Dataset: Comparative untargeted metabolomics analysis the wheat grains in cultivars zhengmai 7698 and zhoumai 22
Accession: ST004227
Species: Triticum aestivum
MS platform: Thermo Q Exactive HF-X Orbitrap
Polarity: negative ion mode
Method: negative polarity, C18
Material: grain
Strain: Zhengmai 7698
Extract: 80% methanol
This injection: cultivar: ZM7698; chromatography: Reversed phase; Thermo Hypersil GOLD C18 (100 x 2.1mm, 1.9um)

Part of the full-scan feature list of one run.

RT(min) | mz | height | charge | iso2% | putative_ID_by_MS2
1.39 | 297.083 | 9.1e6 | - | - |
1.39 | 323.029 | 8.9e6 | - | - |
1.40 | 191.019 | 7.3e8 | 1 | 2 |
1.40 | 115.003 | 4.0e7 | - | - |
1.40 | 1043.308 | 4.0e7 | 1 | 46 |
1.40 | 173.008 | 1.9e7 | - | - |
1.40 | 346.056 | 1.8e7 | 1 | - |
1.40 | 210.069 | 1.2e7 | - | - |
1.40 | 147.029 | 1.1e7 | - | - |
1.40 | 221.066 | 1.0e7 | 1 | - |
1.40 | 704.193 | 9.9e6 | 1 | - |
1.40 | 605.194 | 9.8e6 | 1 | - |
1.41 | 503.162 | 1.5e9 | 1 | 5 |
1.41 | 341.109 | 1.4e9 | 1 | 3 |
1.41 | 549.167 | 9.3e8 | 1 | 6 |
1.41 | 665.215 | 1.7e8 | 1 | 7 |
1.41 | 306.077 | 8.2e7 | 1 | 4 |
1.41 | 625.199 | 7.9e7 | 1 | 7 |
1.41 | 771.242 | 4.5e7 | 1 | 10 |
1.41 | 827.268 | 2.3e7 | 1 | - |
1.41 | 1053.337 | 1.8e7 | 1 | 17 |
1.41 | 129.018 | 1.6e7 | - | - |
1.41 | 445.120 | 1.5e7 | 1 | - |
1.41 | 729.232 | 1.4e7 | 1 | - |
1.41 | 602.141 | 1.3e7 | - | - |
1.41 | 607.172 | 9.2e6 | 1 | - |
1.41 | 623.204 | 8.7e6 | 1 | - |
1.41 | 810.247 | 8.3e6 | 1 | - |
1.42 | 1007.331 | 3.5e8 | 1 | 15 |
1.42 | 845.279 | 2.6e8 | 1 | 11 |
1.42 | 683.226 | 2.3e8 | 1 | 8 |
1.42 | 711.221 | 8.4e7 | 1 | 28 |
1.42 | 1169.384 | 6.0e7 | 1 | 19 |
1.42 | 637.184 | 4.8e7 | 1 | - |
1.42 | 671.205 | 1.9e7 | 1 | 8 |
1.42 | 891.284 | 1.8e7 | 1 | - |
1.42 | 989.320 | 1.5e7 | 1 | 20 |
1.42 | 566.158 | 1.5e7 | - | - |
1.42 | 632.205 | 1.4e7 | 1 | - | C23H38NO19-
1.42 | 1151.373 | 1.2e7 | 1 | - |
1.42 | 1129.367 | 1.2e7 | 1 | - |
1.42 | 470.151 | 1.0e7 | 1 | - |
1.42 | 111.926 | 1.0e7 | - | - |
1.42 | 655.210 | 9.6e6 | - | - |
1.42 | 785.257 | 9.3e6 | 1 | 32 |
1.42 | 461.151 | 8.5e6 | - | - |
1.43 | 429.125 | 1.1e7 | 1 | - |
1.43 | 603.178 | 9.5e6 | - | - |
1.44 | 591.178 | 1.2e7 | 1 | - |
1.46 | 133.016 | 1.4e7 | - | - |
1.46 | 341.085 | 1.1e7 | - | - |
1.48 | 121.028 | 1.4e7 | - | - |
1.51 | 431.141 | 1.4e7 | 1 | - |
1.52 | 601.137 | 6.1e7 | - | - |
1.53 | 121.028 | 1.6e7 | - | - |
1.56 | 593.194 | 1.2e7 | 1 | - |
1.57 | 659.166 | 1.2e7 | 1 | - |
1.65 | 617.155 | 1.5e7 | 1 | - |
1.65 | 571.150 | 1.3e7 | - | - |
1.71 | 115.003 | 2.2e7 | - | - |
1.71 | 134.017 | 1.5e7 | - | - |
1.72 | 112.984 | 9.3e6 | - | - |
1.72 | 289.018 | 8.4e6 | 1 | - |
1.80 | 346.056 | 2.5e7 | 1 | 2 |
1.88 | 665.216 | 4.5e7 | 1 | 8 |
1.88 | 711.221 | 2.8e7 | 1 | 9 |
1.93 | 115.003 | 1.5e7 | - | - |
1.97 | 117.018 | 1.9e7 | - | - |
1.98 | 190.928 | 1.0e7 | - | - |
2.02 | 306.077 | 1.6e8 | 1 | 4 |
2.02 | 328.059 | 3.3e7 | 1 | 4 |
2.02 | 272.089 | 1.1e7 | 1 | - | C10H14N3O6-
2.10 | 147.029 | 1.2e7 | 1 | 1 |
2.10 | 128.034 | 9.7e6 | - | - |
2.12 | 112.985 | 1.3e7 | - | - |
2.14 | 111.008 | 1.5e7 | - | - |
2.16 | 112.985 | 1.3e7 | - | - |
2.18 | 121.028 | 1.9e7 | - | - |
2.19 | 128.034 | 1.1e7 | - | - |
2.23 | 111.008 | 2.7e7 | 1 | - |
2.23 | 129.018 | 9.1e6 | 1 | - |
2.24 | 128.034 | 1.3e7 | - | - |
2.24 | 191.019 | 4.7e8 | 1 | 1 |
2.24 | 405.029 | 1.3e7 | 1 | 4 |
2.25 | 112.985 | 1.4e7 | - | - |
2.25 | 129.018 | 9.6e6 | 1 | - |
2.27 | 128.034 | 1.5e7 | - | - |
2.29 | 173.009 | 1.6e7 | 1 | - |
2.34 | 112.985 | 1.3e7 | - | - |
2.38 | 128.034 | 2.4e7 | 1 | 1 |
2.45 | 117.018 | 1.5e7 | - | - |
2.47 | 121.028 | 1.9e7 | - | - |
2.47 | 243.062 | 1.4e7 | 1 | 1 |
2.47 | 112.985 | 1.4e7 | - | - |
2.59 | 115.003 | 1.6e7 | 1 | - |
2.62 | 160.841 | 1.2e7 | - | - |
2.62 | 162.838 | 1.1e7 | - | - |
2.79 | 142.050 | 1.1e7 | 1 | - |
2.82 | 117.018 | 2.8e7 | 1 | 1 |
3.09 | 121.028 | 2.2e7 | - | - |
3.09 | 112.985 | 1.5e7 | - | - |
3.37 | 112.985 | 1.5e7 | - | - |
3.51 | 134.046 | 9.9e6 | - | - |
3.55 | 112.985 | 1.5e7 | - | - |
3.71 | 112.985 | 1.4e7 | - | - |
3.79 | 112.985 | 1.4e7 | - | - |
3.87 | 121.028 | 2.0e7 | - | - |
3.88 | 112.985 | 1.4e7 | - | - |
3.99 | 112.985 | 1.5e7 | - | - |
4.25 | 112.985 | 1.5e7 | - | - |
4.28 | 121.028 | 2.0e7 | - | - |
4.28 | 112.985 | 1.5e7 | - | - |
4.33 | 112.985 | 1.5e7 | - | - |
4.38 | 112.985 | 1.6e7 | - | - |
4.40 | 121.028 | 1.9e7 | - | - |
4.63 | 266.090 | 1.0e7 | 1 | - |
4.70 | 595.189 | 2.6e7 | 1 | 7 |
4.70 | 112.985 | 2.1e7 | - | - |
4.73 | 144.045 | 1.3e7 | 1 | - |
4.75 | 787.252 | 1.1e7 | 1 | 11 |
4.77 | 625.199 | 7.7e8 | 1 | 8 |
4.77 | 671.205 | 2.2e8 | 1 | 8 |
4.77 | 661.176 | 5.1e7 | 1 | 33 |
4.77 | 1251.404 | 1.8e7 | 1 | 21 |
4.77 | 739.193 | 1.2e7 | 1 | 9 |
4.77 | 647.181 | 1.1e7 | 1 | 7 |
4.78 | 693.187 | 9.2e7 | 1 | 8 |
4.78 | 485.151 | 1.4e7 | 1 | 4 |
4.78 | 761.174 | 9.5e6 | 1 | 10 |
4.81 | 655.210 | 1.2e8 | 1 | 8 |
4.81 | 463.146 | 3.5e7 | 1 | 4 |
4.81 | 701.215 | 2.2e7 | 1 | 10 |
4.81 | 723.198 | 1.6e7 | 1 | 9 |
4.83 | 112.984 | 2.0e7 | - | - |
4.83 | 309.112 | 1.8e7 | 1 | 6 |
4.88 | 372.094 | 2.1e7 | 1 | 3 |
4.91 | 241.083 | 2.7e7 | 1 | - |
4.91 | 287.089 | 2.0e7 | 1 | 2 |
4.92 | 295.104 | 3.9e7 | 1 | 2 |
4.92 | 112.985 | 2.3e7 | - | - |
4.92 | 174.955 | 2.0e7 | - | - |
4.97 | 261.008 | 1.3e7 | 1 | 4 |
5.01 | 232.059 | 1.1e7 | 1 | - | C9H11NO2 [M-H+HCOONa]-
5.02 | 164.071 | 2.0e7 | 1 | - |
5.03 | 472.160 | 1.1e7 | 1 | 4 |
5.06 | 380.157 | 2.8e7 | 1 | 3 |
5.07 | 607.189 | 3.7e7 | 1 | 7 |
5.08 | 218.103 | 1.1e8 | 1 | 1 |
5.08 | 286.091 | 1.6e7 | 1 | - |
5.08 | 131.034 | 1.4e7 | 1 | - |
5.10 | 279.109 | 1.5e7 | 1 | - |
5.12 | 425.077 | 3.1e7 | 1 | 9 |
5.12 | 359.099 | 1.1e7 | 1 | - |
5.12 | 381.141 | 9.8e6 | 1 | - | C15H25O11-
5.13 | 537.309 | 1.3e7 | 1 | 7 |
5.14 | 341.092 | 1.2e7 | 1 | - |
5.15 | 112.985 | 2.1e7 | - | - |
5.16 | 553.178 | 1.4e7 | 1 | 6 |
5.17 | 504.137 | 3.6e7 | 1 | 5 | C20H26NO14-
5.17 | 341.109 | 8.9e6 | 1 | - |
5.20 | 203.056 | 1.3e7 | 1 | - |
5.21 | 387.094 | 1.3e7 | 1 | - |
5.21 | 401.109 | 1.2e7 | 1 | - |
5.24 | 203.082 | 2.5e8 | 1 | 1 |
5.24 | 417.104 | 1.4e8 | 1 | 4 |
5.24 | 429.155 | 7.1e7 | 1 | 26 |
5.24 | 116.050 | 3.1e7 | 1 | - |
5.24 | 439.086 | 2.9e7 | 1 | 5 |
5.24 | 447.115 | 1.7e7 | 1 | 7 |
5.24 | 313.093 | 1.3e7 | 1 | 6 |
5.24 | 142.065 | 1.1e7 | 1 | - |
5.24 | 497.143 | 1.0e7 | 1 | 12 |
5.24 | 339.058 | 8.9e6 | 1 | - |
5.24 | 443.193 | 8.4e6 | 1 | - | C21H31O10-
5.25 | 271.070 | 8.8e7 | 1 | 1 | C12H12N2NaO4-
5.25 | 225.064 | 2.0e7 | 1 | - |
5.25 | 485.188 | 8.4e6 | 1 | - |
5.26 | 323.135 | 1.1e8 | 1 | 3 |
5.26 | 158.082 | 1.7e7 | 1 | - |
5.26 | 391.124 | 1.5e7 | 1 | - |
5.26 | 537.183 | 1.3e7 | 1 | - |
5.26 | 395.156 | 8.8e6 | 1 | - |
5.28 | 137.023 | 1.6e7 | 1 | - |
5.28 | 145.050 | 1.3e7 | 1 | - |
5.28 | 491.178 | 8.8e6 | 1 | - |
5.29 | 337.114 | 9.6e6 | 1 | - |
5.31 | 138.055 | 1.8e7 | 1 | - |
5.32 | 455.178 | 1.5e7 | 1 | - |
5.33 | 563.141 | 2.8e8 | 1 | 7 |
5.33 | 269.103 | 3.7e7 | 1 | 2 |
5.33 | 631.129 | 1.8e7 | 1 | 7 |
5.34 | 593.152 | 1.5e7 | 1 | 6 |
5.36 | 769.200 | 2.3e7 | 1 | 11 |
5.36 | 382.115 | 1.6e7 | 1 | - | C17H20NO9-
5.37 | 433.136 | 1.3e7 | 1 | - |
5.38 | 153.019 | 2.4e7 | 1 | - |
5.39 | 739.189 | 2.3e7 | 1 | 11 |
5.41 | 349.114 | 6.5e7 | 1 | 3 |
5.41 | 565.193 | 1.5e7 | 1 | 6 |
5.41 | 391.123 | 1.4e7 | 1 | - |
